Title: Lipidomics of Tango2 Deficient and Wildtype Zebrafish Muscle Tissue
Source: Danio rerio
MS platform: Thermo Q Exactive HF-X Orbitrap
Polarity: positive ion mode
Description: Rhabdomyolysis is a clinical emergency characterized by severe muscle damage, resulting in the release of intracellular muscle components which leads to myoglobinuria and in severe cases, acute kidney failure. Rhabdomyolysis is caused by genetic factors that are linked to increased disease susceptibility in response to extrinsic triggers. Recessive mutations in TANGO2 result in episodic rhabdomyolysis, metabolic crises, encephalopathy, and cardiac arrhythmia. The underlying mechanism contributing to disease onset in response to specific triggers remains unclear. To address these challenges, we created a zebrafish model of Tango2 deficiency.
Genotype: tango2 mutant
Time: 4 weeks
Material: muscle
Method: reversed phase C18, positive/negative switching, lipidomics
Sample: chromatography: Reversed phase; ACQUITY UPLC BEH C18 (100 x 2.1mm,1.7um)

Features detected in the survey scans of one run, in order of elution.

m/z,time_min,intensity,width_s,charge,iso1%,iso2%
920.3117,13.16,1.5e7,7,-,-,-
921.3132,13.16,1.4e7,5,-,-,-
922.3118,13.16,1.3e7,5,1,58,-
932.7720,13.16,8.7e6,7,1,73,25
869.7452,13.16,5.5e6,7,-,-,-
931.7499,13.16,4.4e6,8,-,-,-
972.8034,13.16,2.8e6,5,1,57,103
906.7563,13.16,2.4e6,7,-,-,-
904.7358,13.16,2.3e6,8,-,-,-
905.7343,13.16,2.3e6,9,-,-,-
950.7541,13.16,1.9e6,9,-,-,-
1060.2948,13.16,1.6e6,46,-,-,-
960.8029,13.16,1.6e6,8,-,-,-
743.6785,13.16,1.4e6,11,-,-,-
261.2214,13.16,1.3e6,7,-,-,-
670.6326,13.16,1.1e6,26,-,-,-
902.7238,13.18,5.7e6,23,-,-,-
962.6722,13.18,2.9e6,13,-,-,-
861.6266,13.18,1.3e6,9,-,-,-
228.2325,13.18,1.2e6,102,-,-,-
823.6738,13.18,1.0e6,11,-,-,-
826.6927,13.20,2.0e7,13,1,52,-
812.6768,13.20,1.6e7,8,1,60,-
645.4883,13.20,7.5e6,9,1,58,-
800.6773,13.20,5.7e6,12,1,58,-
638.6457,13.20,4.6e6,7,1,44,-
831.6467,13.20,4.6e6,13,1,44,-
539.4101,13.20,3.3e6,7,-,-,-
531.4414,13.20,2.6e6,12,-,-,-
809.6667,13.20,2.4e6,9,1,64,-
973.7251,13.20,1.9e6,8,-,-,-
805.6321,13.20,1.5e6,17,-,-,-
593.4571,13.22,2.1e7,15,1,43,-
658.6508,13.22,1.0e7,7,1,51,-
995.7106,13.22,4.5e6,10,1,59,-
906.8461,13.22,3.1e6,6,-,-,-
1011.6849,13.22,2.9e6,10,1,66,-
841.8378,13.22,2.3e6,16,1,86,-
720.6867,13.22,2.2e6,6,-,-,-
811.8266,13.22,1.6e6,23,1,69,-
710.6308,13.22,1.5e6,15,-,-,-
1868.5077,13.22,1.3e6,87,-,-,-
847.6227,13.22,1.2e6,8,-,-,-
843.7325,13.25,2.1e7,7,1,53,17
621.4883,13.25,2.0e7,8,-,-,-
900.7170,13.25,8.4e6,15,-,-,-
945.6960,13.25,8.0e6,12,1,67,-
699.5966,13.25,7.9e6,8,1,47,-
695.5038,13.25,5.6e6,8,1,61,-
903.7263,13.25,3.8e6,28,-,-,-
1045.7274,13.25,3.6e6,7,1,90,-
813.8431,13.25,2.6e6,8,1,78,-
924.7094,13.25,2.6e6,7,-,-,-
383.3312,13.25,2.5e6,67,-,-,-
1061.7010,13.25,2.5e6,5,-,-,-
774.6619,13.25,2.1e6,7,-,-,-
736.6465,13.25,1.7e6,8,-,-,-
411.3472,13.25,1.5e6,19,-,-,-
552.5077,13.25,1.3e6,39,-,-,-
936.8245,13.27,5.1e6,5,1,73,-
961.6703,13.27,4.1e6,12,-,-,-
774.6019,13.27,3.3e6,11,-,-,-
643.4734,13.27,1.9e6,5,-,-,-
759.5737,13.27,1.9e6,8,-,-,-
996.7680,13.27,1.8e6,11,-,-,-
949.7417,13.27,1.6e6,5,-,-,-
830.6651,13.27,1.4e6,5,-,-,-
503.3147,13.27,1.2e6,107,-,-,-
689.6448,13.27,1.2e6,5,-,-,-
656.6536,13.29,1.8e7,7,1,44,-
672.6271,13.29,9.5e6,7,1,45,-
264.2688,13.29,9.5e6,8,-,-,-
650.6450,13.29,9.2e6,7,1,48,-
614.6240,13.29,7.0e6,7,1,46,-
1002.7914,13.29,2.9e6,7,1,73,-
762.6609,13.29,2.9e6,9,1,49,-
790.5624,13.29,1.2e6,73,-,-,-
311.2946,13.29,1.1e6,11,-,-,-
857.6639,13.31,1.9e7,7,1,63,20
557.4571,13.31,1.2e7,9,1,43,-
835.6821,13.31,1.1e7,8,1,63,25
873.6385,13.31,8.2e6,7,1,58,-
583.4726,13.31,7.6e6,13,1,45,-
788.6772,13.31,5.6e6,17,1,58,-
908.7342,13.31,4.5e6,7,1,57,-
581.4572,13.31,2.2e6,11,-,-,-
793.6331,13.31,1.5e6,16,-,-,-
846.7414,13.31,1.3e6,12,-,-,-
493.4257,13.31,1.0e6,13,-,-,-
233.0899,13.31,1.0e6,66,-,-,-
822.7190,13.34,3.6e6,5,-,-,-
712.6814,13.34,3.5e6,5,1,54,-
926.7273,13.34,1.8e6,11,1,70,-
660.6630,13.34,1.3e6,11,-,-,-
907.6801,13.34,1.1e6,11,-,-,-
847.6815,13.36,1.9e7,8,1,62,-
885.6382,13.36,1.9e7,8,1,58,-
569.4570,13.36,1.6e7,19,-,-,-
859.6230,13.36,1.1e7,5,1,56,-
821.6661,13.36,1.1e7,7,1,58,-
